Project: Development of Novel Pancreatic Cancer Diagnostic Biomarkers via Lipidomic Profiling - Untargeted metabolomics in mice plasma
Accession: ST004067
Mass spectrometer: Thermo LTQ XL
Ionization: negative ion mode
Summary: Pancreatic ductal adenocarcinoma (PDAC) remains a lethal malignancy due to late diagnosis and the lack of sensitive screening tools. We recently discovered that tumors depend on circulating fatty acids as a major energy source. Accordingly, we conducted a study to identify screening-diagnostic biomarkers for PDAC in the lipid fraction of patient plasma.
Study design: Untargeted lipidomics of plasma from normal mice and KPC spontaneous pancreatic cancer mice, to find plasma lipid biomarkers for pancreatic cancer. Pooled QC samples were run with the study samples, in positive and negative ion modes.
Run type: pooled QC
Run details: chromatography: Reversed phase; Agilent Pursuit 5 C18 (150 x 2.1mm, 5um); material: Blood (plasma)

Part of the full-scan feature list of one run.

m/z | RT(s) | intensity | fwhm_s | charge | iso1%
141.0 | 971 | 2.5e4 | 10 | - | -
187.0 | 983 | 3.9e4 | 70 | - | -
141.0 | 999 | 2.5e4 | 12 | - | -
173.1 | 1018 | 3.8e4 | 83 | - | -
127.0 | 1018 | 3.2e4 | 60 | - | -
105.0 | 1024 | 3.9e4 | 69 | - | -
103.0 | 1027 | 1.1e5 | 75 | - | -
97.0 | 1027 | 3.8e4 | 28 | - | -
139.0 | 1030 | 1.6e5 | 27 | - | -
173.0 | 1030 | 1.6e5 | 36 | - | -
238.9 | 1030 | 1.0e5 | 46 | - | -
306.9 | 1030 | 8.2e4 | 37 | - | -
130.0 | 1036 | 5.4e4 | 29 | - | -
219.0 | 1036 | 4.0e4 | 12 | - | -
141.0 | 1050 | 4.0e4 | 24 | - | -
113.0 | 1053 | 1.8e6 | 18 | - | -
249.0 | 1053 | 1.0e6 | 18 | - | -
316.9 | 1053 | 6.4e5 | 17 | - | -
181.0 | 1053 | 5.6e5 | 17 | - | -
155.0 | 1053 | 3.3e5 | 15 | - | -
384.9 | 1053 | 2.4e5 | 17 | - | -
129.0 | 1053 | 1.1e5 | 17 | - | -
452.9 | 1053 | 8.8e4 | 14 | - | -
295.0 | 1057 | 1.1e5 | 12 | - | -
159.0 | 1057 | 3.3e5 | 6 | - | -
310.9 | 1057 | 1.9e5 | 17 | - | -
378.9 | 1057 | 1.3e5 | 13 | - | -
242.9 | 1058 | 4.0e5 | 20 | - | -
227.0 | 1058 | 2.1e5 | 15 | - | -
269.0 | 1058 | 6.4e4 | 4 | - | -
175.0 | 1063 | 1.4e6 | 15 | - | -
159.0 | 1063 | 4.4e5 | 9 | 1 | 13
161.0 | 1063 | 2.7e5 | 11 | - | -
189.0 | 1063 | 2.5e5 | 12 | - | -
288.9 | 1063 | 2.4e5 | 7 | - | -
262.9 | 1063 | 1.0e5 | 8 | - | -
173.0 | 1063 | 8.0e4 | 23 | - | -
145.0 | 1063 | 7.9e4 | 6 | - | -
139.0 | 1063 | 6.4e4 | 35 | - | -
278.9 | 1063 | 5.8e4 | 4 | - | -
147.0 | 1064 | 6.3e4 | 10 | - | -
304.9 | 1065 | 3.8e5 | 8 | - | -
164.9 | 1066 | 1.1e5 | 19 | - | -
130.0 | 1077 | 4.0e4 | 85 | - | -
219.0 | 1144 | 2.8e4 | 11 | - | -
184.9 | 1151 | 2.8e4 | 6 | - | -
378.9 | 1152 | 2.9e4 | 8 | - | -
254.9 | 1154 | 3.0e4 | 12 | - | -
184.9 | 1185 | 2.7e4 | 22 | - | -
